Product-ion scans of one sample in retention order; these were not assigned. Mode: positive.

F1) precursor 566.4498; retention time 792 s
566.4439	999
282.2736	394
474.3798	363
310.3105	350
171.1131	322
197.1303	256
105.0696	255
145.1004	204
131.0828	202
209.1319	202
278.2802	186
119.0827	176
133.0993	176
183.1151	174
281.2917	164
475.3889	161
177.1648	157
147.1166	153
239.1777	153
189.1675	150
129.0685	147
169.1020	145
327.3328	145
266.1970	143
153.1249	137
225.1681	134
270.2774	132
185.1313	130
223.1478	127
564.5532	127
135.1151	124
204.1445	121
241.1967	119
173.1288	118
195.1167	118
144.0878	117

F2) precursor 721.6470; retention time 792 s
721.6392	999
380.3133	327
381.3164	142
439.3902	133
719.6259	128
474.4067	70
378.2914	70
104.1084	68
265.2412	61
458.3811	60
236.1469	56
382.3147	56
470.3596	55
704.9041	55
334.3065	54
488.3901	54
352.2806	53
221.0745	50
406.3174	50
116.0050	46
309.1225	45
443.3357	41
484.3553	41
223.1327	41
486.4125	39
460.3611	35
336.3361	33
411.3648	32
718.5074	31
471.3785	31

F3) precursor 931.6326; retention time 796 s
931.6348	999
929.5847	622
651.2858	569
653.3345	558
609.2719	320
608.2660	287
654.3405	247
652.2940	240
652.3275	226
593.3164	219
610.2761	162
591.2657	141
594.3237	119
650.2803	100
655.3384	76
549.2493	59
887.5676	54
929.2289	54
607.2676	52
928.6847	50
550.2482	48
323.1104	42
592.2672	42
595.3155	37
459.2169	32
928.6306	32
888.5447	31
324.1111	30
535.2390	30
563.3823	30
611.2786	30
888.5866	30
580.3003	30
618.2853	29
277.0984	29
548.2300	28

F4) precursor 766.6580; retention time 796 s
766.6578	999
500.3965	428
502.4153	272
236.1507	203
764.6436	170
501.4057	83
482.3950	82
503.4211	76
483.3923	66
488.4005	62
507.9169	59
302.0590	58
484.4060	57
312.3593	55
764.5344	55
485.4123	54
516.4371	53
558.4595	53
583.2625	53
764.2020	50
307.2568	49
133.0980	45
763.6952	42
123.0916	41
237.1527	41
474.3819	38
763.5883	37

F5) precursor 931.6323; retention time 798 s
931.6382	999
653.3380	980
651.2866	810
929.5834	619
609.2745	570
593.3162	465
652.3239	446
652.3004	403
608.2680	384
654.3398	366
591.2670	240
594.3186	198
610.2748	174
650.2766	144
655.3438	138
592.2670	104
887.5712	80
550.2542	62
595.3132	62
607.2626	59
611.2802	59
549.2519	52
623.2963	50
323.1147	49
870.6276	48
633.2801	44
929.2289	43
928.6132	43
888.5759	36
928.6880	34
459.2275	34
535.2408	33
656.3417	30

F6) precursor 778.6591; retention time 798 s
778.6632	999
514.4128	460
500.3969	397
236.1527	311
776.5474	248
775.5332	195
516.4005	165
515.4155	134
496.4091	108
501.4055	96
144.0954	90
162.1107	85
764.6428	84
517.4172	79
252.1469	76
499.3794	72
498.3954	65
517.3873	64
237.1585	60
735.5837	59
341.1527	57
406.3404	55
663.4356	49
482.3863	45
554.3420	44
265.0775	43
391.2541	42
664.4037	41
776.6376	40

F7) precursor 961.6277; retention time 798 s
961.6313	999
959.6642	391
349.1296	323
958.6699	271
902.6083	211
331.1144	163
350.1343	126
898.6442	119
321.1421	110
314.1813	100
665.3046	99
683.3471	97
405.1859	95
789.4957	95
957.6433	94
303.1237	91
841.5961	91
406.1896	87
680.2954	86
352.1200	81
388.1818	81
665.3405	81
263.1105	78
901.6088	78
481.2758	74
593.3015	74
681.3004	68
275.1366	64
322.1325	63
343.1881	61
519.3071	57
314.1161	55
889.5814	53
682.3111	52
947.7871	52
786.5383	51

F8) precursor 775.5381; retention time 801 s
775.5370	999
500.3928	681
663.4033	405
514.4136	353
501.3974	286
773.5912	255
515.4191	229
236.1524	182
772.5858	172
687.5496	164
488.3895	152
771.6319	126
434.3675	122
387.2852	118
205.1747	115
772.6317	115
236.2043	113
773.4092	111
605.6027	109
552.2772	103
482.3815	99
267.0941	91
516.3966	91
237.1544	89
247.0655	89
665.4128	87
497.4160	79
605.4030	79
732.4574	79

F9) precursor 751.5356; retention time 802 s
751.5329	999
495.2950	106
748.6629	93
497.3077	84
747.6638	67
749.5459	63
709.3806	59
500.3985	58
523.3206	53
474.3776	52
749.6647	52
488.3924	49
469.2805	47
236.1535	46
406.3322	43
496.2970	37
514.4064	34
748.5577	33
489.4008	33
749.6132	33
252.1452	32
516.4243	32
498.3090	31
515.4140	31
712.3748	28
516.3925	28
711.4009	26
749.7302	26
380.3181	25
470.3860	25
135.1106	25
497.3893	24
421.2545	23
97.1045	21
193.1988	21
747.5221	20

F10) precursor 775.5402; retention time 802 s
775.5422	999
500.3987	500
514.4103	383
236.1491	244
501.4047	190
663.4088	165
773.6167	155
237.1542	153
516.3885	153
268.0884	148
339.2832	146
523.3230	144
772.6272	142
772.4838	129
495.2932	125
489.4070	117
267.0885	113
515.4122	112
131.0794	106
388.8673	101
553.2917	96
773.3995	96
311.2534	94
771.6293	93
771.5776	82
221.0810	81
162.1101	77
465.3914	74
285.0887	70
772.7473	69

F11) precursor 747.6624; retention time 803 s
747.6646	999
497.3083	995
313.2755	354
745.5752	352
495.2919	328
406.3311	313
500.3999	300
498.3149	279
469.2737	262
116.0701	251
709.3773	241
407.3272	234
311.2547	220
285.2423	205
549.4843	187
203.0527	181
236.1529	181
496.2928	160
741.2521	149
550.4854	140
745.5175	140
340.2950	136
514.4182	134
475.3355	126
497.2576	122
175.1373	119
144.0987	117
458.3497	117
744.5759	117
475.3919	111
127.0362	109
633.4360	102
488.4036	100
239.2394	98
743.6339	96
745.6779	96

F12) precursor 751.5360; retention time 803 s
751.5352	999
497.3098	157
495.2939	105
488.3931	62
498.3185	53
236.1500	43
748.6691	42
500.3948	37
469.2767	37
523.3306	36
747.6535	36
313.2734	34
709.3777	28
239.2417	27
749.5267	27
406.3316	26
145.0496	26
711.3748	25
489.3936	25
502.4077	24
474.3805	23
380.3057	22
465.3955	19
514.4108	19
524.3304	19
185.0434	18
515.4072	18
498.4196	18
748.5350	17
502.4785	16
167.1454	16
749.6725	15
498.3773	15
591.4830	15
710.3942	15
490.3718	15

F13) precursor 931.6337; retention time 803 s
931.6298	999
653.3351	623
654.3351	308
651.2852	270
929.5833	250
652.3243	235
593.3137	222
608.2615	128
655.3202	101
609.2748	92
929.7465	62
650.2792	60
591.2629	50
623.2868	45
928.5740	42
594.3187	41
610.2794	41
621.3055	39
654.4171	37
928.6263	34
928.6906	34
929.1984	34
652.0608	31
655.9766	31
549.2570	31
550.2617	30
323.1175	29
563.2615	29
656.3250	28
364.8716	26
652.4976	26
595.3013	25
566.2454	24
324.1237	24
869.5759	22
652.4026	21

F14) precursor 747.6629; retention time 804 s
747.6631	999
497.3091	780
495.2945	557
745.6030	259
406.3361	251
745.5525	238
285.2416	216
709.3820	216
407.3358	205
236.1497	203
313.2728	203
469.2747	202
311.2608	196
498.3121	184
488.3971	158
380.3166	156
549.4855	150
237.2243	129
514.4200	124
550.4969	114
473.3083	111
634.4423	111
743.6297	108
442.3525	107
496.2943	104
633.4249	104
475.3293	101
698.5577	98
500.3976	96
189.1377	91
168.0543	89
287.1721	88
688.6115	88
323.1885	86
97.0345	83
177.1647	83

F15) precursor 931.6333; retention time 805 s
931.6322	999
653.3337	789
654.3373	361
652.3235	308
929.5806	300
593.3105	251
651.2808	219
609.2714	128
594.3190	104
608.2664	103
591.2563	99
610.2791	76
655.3378	65
595.3228	56
592.2642	55
623.2728	43
651.3579	40
591.2134	38
846.5466	34
656.3086	32
607.2969	31
607.2792	31
927.5761	30
611.2766	29
549.2484	28
596.3151	27
598.2393	27
652.0140	27
845.5654	27
595.1500	26
650.2732	26
633.2895	25
210.0774	25
885.5828	25
655.4158	24

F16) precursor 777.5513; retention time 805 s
777.5490	999
775.5317	154
495.2966	133
500.3970	112
514.4116	110
236.1494	93
496.2946	70
524.3317	68
516.4016	67
267.0890	64
523.3320	64
482.3883	59
501.3972	45
498.3918	41
485.4042	39
515.4075	36
496.3963	35
664.4742	35
285.0931	35
576.5114	34
502.4051	34
411.4663	32
428.7368	32
510.2114	32
146.1292	32
285.0153	31
501.4579	31
773.9189	31
775.4700	31
665.4183	30
717.5156	30
129.0539	29
326.2485	29
483.3844	29
345.2315	28
135.1165	27

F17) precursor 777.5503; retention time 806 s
777.5439	999
495.2915	272
500.3915	152
514.4073	150
523.3215	122
775.5302	121
524.3273	75
501.3960	71
496.2923	67
267.0854	52
515.4092	48
339.2910	48
516.3918	48
236.1501	46
483.3844	38
482.3862	37
252.1392	37
497.2976	30
663.4111	30
496.4122	30
335.2147	29
185.0398	25
221.0831	25
285.0971	24
311.2575	24
268.0876	23
237.2229	22
498.3065	21
502.4016	21
144.1008	21
775.9451	20
265.0681	20
498.3739	20
473.3174	19
774.4003	18
247.2061	18

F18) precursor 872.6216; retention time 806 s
597.2644	999
872.6184	990
553.2776	948
323.1119	738
305.1005	472
596.2574	452
598.2681	405
815.5544	380
831.5767	355
552.2722	334
554.2827	334
324.1111	323
565.2430	301
503.2427	289
816.5552	285
870.6025	257
537.2404	242
832.5831	242
287.0910	204
593.2631	204
869.6396	183
869.5544	169
870.7014	166
290.1667	161
566.2441	160
703.4380	151
380.1736	150
579.2494	129
595.2612	125
115.8555	117
597.3254	117
761.4923	117
231.1026	116
521.2596	110
508.2926	109
508.2383	107

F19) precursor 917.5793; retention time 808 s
917.5741	999
551.2613	603
552.2678	529
639.2758	202
635.2787	184
591.2829	146
915.1608	143
914.6105	138
915.5939	135
831.5851	132
830.5425	115
642.2475	108
641.2930	106
579.2614	104
640.2827	92
854.5378	92
549.2314	87
611.2941	85
913.5901	85
553.2699	83
601.2848	83
636.2802	82
641.2719	81
642.2974	76
742.4179	74
608.2761	73
548.2625	67
547.2319	65
493.2507	59
146.1166	58
593.2634	58
610.2656	56
622.2472	55
551.2008	54
621.2448	54
505.2586	52

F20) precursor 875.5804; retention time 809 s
875.5761	999
553.2791	362
873.6200	254
597.2688	229
872.6213	209
552.2706	174
323.1115	170
598.2712	148
554.2838	138
305.1001	118
596.2576	114
831.5715	78
816.5583	75
324.1166	70
277.1054	67
259.0942	66
815.5564	62
832.5817	57
703.4310	55
503.2436	53
580.2614	47
287.0873	47
565.2377	46
379.1720	43
479.2379	39
523.2330	39
599.2747	37
555.2863	35
812.6053	35
362.1557	35
755.5480	35
521.2555	33
817.5570	32
241.0870	32
537.2473	31
579.2528	30

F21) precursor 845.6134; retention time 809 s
845.6071	999
565.2448	214
279.0847	177
843.5569	135
733.4807	125
842.6378	102
503.2459	95
297.0927	93
673.4606	82
777.5367	81
567.2495	71
785.5787	67
843.6074	67
561.3312	66
233.0879	63
566.2442	61
778.5519	57
786.5883	57
317.1715	54
146.1157	49
562.3453	48
787.5815	46
205.0822	45
280.0858	44
841.7778	42
504.2422	40
521.2621	40
189.0940	40
621.3643	39
783.5864	39
251.0942	37
436.2332	37
842.2452	37
569.2665	36
841.6823	36
268.1444	35

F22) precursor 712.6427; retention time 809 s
712.6362	999
474.4109	577
709.6371	390
236.1478	383
488.4269	359
474.3751	330
709.5773	314
502.4472	266
710.5911	265
708.5638	254
473.3624	200
472.3615	167
475.4078	157
710.6368	151
460.4027	149
489.4279	133
476.3768	105
504.4496	98
352.2812	93
454.3506	84
455.3580	84
144.1001	83
412.1747	77
353.2888	73
366.3017	72
456.3593	67
457.3727	67
671.5801	65
109.1045	64
458.3681	60
411.3482	59
145.1046	57
710.3831	57
440.4155	49
237.1638	46
461.3799	46

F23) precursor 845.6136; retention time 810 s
845.6057	999
279.0858	251
785.5850	220
297.0953	165
503.2446	155
843.5361	150
565.2393	146
733.4865	112
146.1146	109
843.6531	109
842.6433	106
504.2469	105
786.5997	88
673.4680	84
674.4612	83
233.0812	82
521.2499	81
566.2495	66
734.4897	66
280.0899	59
621.3450	51
842.5737	49
522.2592	48
251.0911	47
730.5198	44
561.3363	43
564.2513	43
317.1762	42
567.2380	39
777.5453	39
217.0834	37
235.0951	37
505.2375	36
778.5542	35
207.1034	35
492.2133	35

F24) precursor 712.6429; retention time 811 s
712.6365	999
474.3782	249
474.4131	227
709.5779	212
472.3608	194
710.5939	194
236.1503	193
352.2797	150
473.3698	139
708.5760	136
710.6327	135
488.4281	122
475.4110	119
502.4456	112
709.6357	101
460.3930	99
709.4558	94
489.4406	91
144.0988	74
476.3907	56
367.3001	54
457.3621	54
454.3520	53
461.4185	51
499.3739	51
370.2955	47
366.2964	39
710.4454	39
146.1125	36
504.4428	36
477.4232	32

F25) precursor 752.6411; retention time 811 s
752.6361	999
236.1503	263
514.4104	203
748.6539	194
500.3934	165
750.6182	147
488.3923	121
489.3965	116
516.3768	116
709.3792	115
516.4214	108
749.6649	108
750.6704	106
474.3755	101
711.3721	95
749.4937	88
504.7123	84
468.3738	80
483.3919	79
197.9707	74
250.0758	74
491.3684	73
710.3668	73
116.0770	72
252.1458	72
456.3570	72
130.0866	63
380.3079	62
517.4286	60
407.3264	57
486.3872	56
454.3060	51
454.3395	51
750.5035	51
408.3427	50
472.3585	49

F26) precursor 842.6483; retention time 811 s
279.0858	999
565.2405	752
503.2404	739
842.6427	579
235.0991	538
566.2452	456
297.0986	435
785.5846	335
786.5832	309
673.4662	301
261.0746	299
840.6362	240
730.5215	216
189.0918	211
492.2177	211
504.2448	209
733.4810	201
674.4662	198
569.2830	196
731.5201	180
205.0862	175
396.3053	167
251.0907	162
567.2900	162
122.1006	160
839.6020	160
491.2828	157
234.1107	155
839.4432	155
539.3390	152
616.3751	149
777.5356	142
840.2468	136
522.2568	134
550.2470	134
561.3479	131

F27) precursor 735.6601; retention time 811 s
488.3920	999
735.6542	655
474.3771	621
236.1503	448
733.5815	302
470.3773	245
394.3312	241
500.3939	222
501.3883	222
380.3162	220
733.7134	180
378.2976	171
336.3246	163
502.4368	150
502.4049	146
732.8330	146
456.3672	140
475.3934	131
118.1099	120
247.8290	110
369.3928	110
439.3779	110
332.2231	108
482.3894	91
406.3117	89
162.1131	82
731.5250	80
732.5698	80
476.3842	78
733.5301	76
732.5273	74
381.3168	72

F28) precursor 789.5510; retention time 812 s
789.5510	999
786.5814	412
787.5915	330
279.0883	203
677.4202	171
678.4572	148
785.6455	130
128.1065	128
674.4568	125
548.3872	122
678.4223	120
729.5278	94
565.2878	93
348.1869	90
514.4127	89
785.5739	89
505.2674	88
530.3967	84
617.3970	82
145.0730	81
137.0265	78
175.1237	77
347.2263	77
493.3665	77
522.3752	76
207.1040	65
353.1520	61
376.1686	60
731.5263	58
236.1029	56
436.2408	52
515.4068	51
679.4575	51
618.3969	50

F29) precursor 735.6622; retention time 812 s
488.3948	999
735.6603	821
474.3744	644
500.3956	391
236.1494	357
733.5612	323
237.1548	321
733.6466	269
498.3636	230
492.3774	222
380.3191	188
171.1175	185
294.2887	175
456.3750	172
502.4053	170
501.3987	167
501.2520	164
470.3798	162
732.5156	162
732.7285	162
354.2135	159
506.3319	156
733.5038	151
180.0532	149
731.5919	146
146.1156	143
472.3675	130
505.3512	125
732.5773	123
394.3324	120
489.3990	120
502.4470	117
733.4411	115
486.4106	102

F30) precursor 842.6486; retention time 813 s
279.0851	999
565.2468	866
503.2420	533
842.6431	464
297.0920	378
733.4840	341
217.0889	329
561.3305	326
521.2504	287
785.5832	253
840.6440	236
261.0756	233
786.5932	231
673.4579	226
564.2462	209
522.2516	201
566.2540	189
593.2651	184
783.5893	174
504.2458	167
191.0976	160
523.2635	160
618.4467	155
505.2391	152
477.2788	150
280.0912	147
166.1256	145
401.2505	145
122.1052	142
124.0845	142
734.4819	142
229.0833	135
207.0993	130
281.0911	130
567.2974	123
146.1197	118

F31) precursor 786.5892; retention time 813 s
786.5850	999
784.5776	491
677.4164	343
279.0861	290
207.1007	277
783.6292	252
235.0971	244
520.4406	203
619.4053	201
565.2934	183
729.5254	180
674.4650	175
235.1394	165
657.4016	163
675.4658	163
783.5456	155
730.5198	153
784.7086	153
678.4414	147
297.0948	130
548.4067	130
506.2966	122
280.0886	119
149.0461	117
562.3155	114
251.0920	112
782.6403	102
783.7343	97

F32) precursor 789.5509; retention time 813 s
789.5468	999
279.0851	184
786.5865	149
677.4237	121
787.5860	116
729.5278	89
505.2772	86
280.0904	60
235.0972	54
730.5334	49
205.0831	42
548.3878	40
617.4043	39
207.1031	37
618.4026	37
146.1154	32
297.0991	32
675.4605	31
281.0933	30
518.3519	30
678.4224	30
565.3011	29
514.4119	28
785.6248	28
393.1517	27
208.7621	26
676.4573	25
110.0377	24
135.1152	24
719.5964	24
395.1121	23
679.4514	23
189.0918	23
218.0939	23
236.1491	23
251.0747	23

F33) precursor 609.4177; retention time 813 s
609.4160	999
607.4888	125
606.4221	90
223.1574	80
213.1324	78
606.5132	68
606.6798	66
369.2066	57
442.2365	57
341.3547	56
605.4219	54

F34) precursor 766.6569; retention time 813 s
766.6560	999
764.6392	709
500.3955	646
501.3967	327
236.1491	256
502.4109	191
207.1052	125
763.5666	120
482.3849	118
235.0980	114
205.0831	111
763.5190	109
483.4012	105
504.4126	105
763.6516	102
484.4114	95
297.0932	90
237.1516	88
177.0892	87
424.2607	84
336.1399	83
622.4670	82
353.1641	81
218.1556	77
207.1446	75
295.1838	74
763.6887	74
210.0774	72
371.1086	69
471.3415	69
762.6968	69
492.3343	68
255.2326	67
590.5633	66
489.3584	65
503.4307	65

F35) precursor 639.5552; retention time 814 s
639.5530	999
636.6328	60
637.5137	56
347.1937	55
123.1198	54
636.4414	53
255.2278	39

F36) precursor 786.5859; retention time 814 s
786.5858	999
279.0857	674
617.4006	549
729.5317	420
677.4247	383
235.0987	364
207.1013	319
565.2869	289
675.4708	268
251.0884	242
297.0957	235
678.4291	221
122.1027	217
679.4348	188
189.0903	182
784.5671	180
595.4326	174
676.4880	164
730.5266	162
217.0833	156
236.0967	156
674.4555	154
139.0433	143
562.3359	139
563.3438	137
311.3215	131
359.2175	129
782.7294	129
782.5881	127
395.1516	123
560.3130	121
173.1584	117
353.1608	117
672.4197	111
618.4080	104
619.4110	94

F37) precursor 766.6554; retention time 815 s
500.3950	999
766.6533	952
764.6384	691
236.1473	340
502.4069	324
763.6494	169
297.0944	168
207.0975	146
501.4037	122
353.1606	117
503.4069	117
279.0842	112
235.0986	110
764.5270	93
233.0818	90
483.3713	86
354.1667	84
595.4133	83
144.1031	79
336.1428	79
484.3977	77
529.4214	76
509.3481	72
201.1203	70
482.3857	70
322.1226	69
410.2220	69
193.1154	68
335.2158	66
413.2909	64
177.0852	62
763.5235	60
189.0933	57
205.0789	53
694.5164	50
239.0497	49

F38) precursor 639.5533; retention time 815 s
639.5527	999
579.4355	96
636.4802	93
170.0680	75
387.2639	74
137.1219	68
525.5618	68
255.2270	55
636.5648	46
457.3436	45
580.4470	45

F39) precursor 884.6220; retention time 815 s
884.6231	999
591.2602	653
609.2709	653
593.2711	648
575.2608	592
607.2898	414
592.2662	410
515.2446	394
828.5492	394
827.5532	387
549.2521	378
606.2834	359
824.6000	278
559.2337	275
870.5591	273
547.2676	248
608.2708	241
531.2412	237
429.0844	235
550.2504	189
355.0760	185
533.2449	180
855.5590	177
302.1792	166
534.2575	166
122.0972	155
459.2131	148
809.5484	146
610.2669	145
516.2372	143
575.1938	141
520.2454	139
519.2384	137
560.2349	134
825.5824	130
871.5653	130

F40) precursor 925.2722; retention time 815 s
355.0699	999
371.1008	977
223.0632	511
299.0629	495
372.0981	491
356.0700	464
609.2707	357
429.0902	354
430.0883	323
925.2751	312
225.0448	306
445.1197	303
357.0645	295
431.0797	295
373.0913	287
359.0246	282
281.0492	274
651.2977	256
360.0294	248
285.0125	235
341.0191	223
922.0143	213
147.0665	210
297.0844	202
922.6657	197
519.1472	184
282.0470	181
300.0642	181
361.0274	179
891.2177	179
890.2310	168
342.0189	159
653.3242	152
298.0806	150
446.1159	147
226.0418	141

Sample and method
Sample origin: Cyanobacteria
Mass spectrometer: maXis
Preparation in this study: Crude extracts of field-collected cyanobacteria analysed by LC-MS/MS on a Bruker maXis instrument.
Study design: A crude extract library of field-collected marine cyanobacteria from Panama and the Red Sea, profiled by LC-MS/MS for natural product discovery. Each run is a different field collection, with no designed comparison between groups.
Material: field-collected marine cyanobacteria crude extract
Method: maXis LC-MS/MS
Dataset: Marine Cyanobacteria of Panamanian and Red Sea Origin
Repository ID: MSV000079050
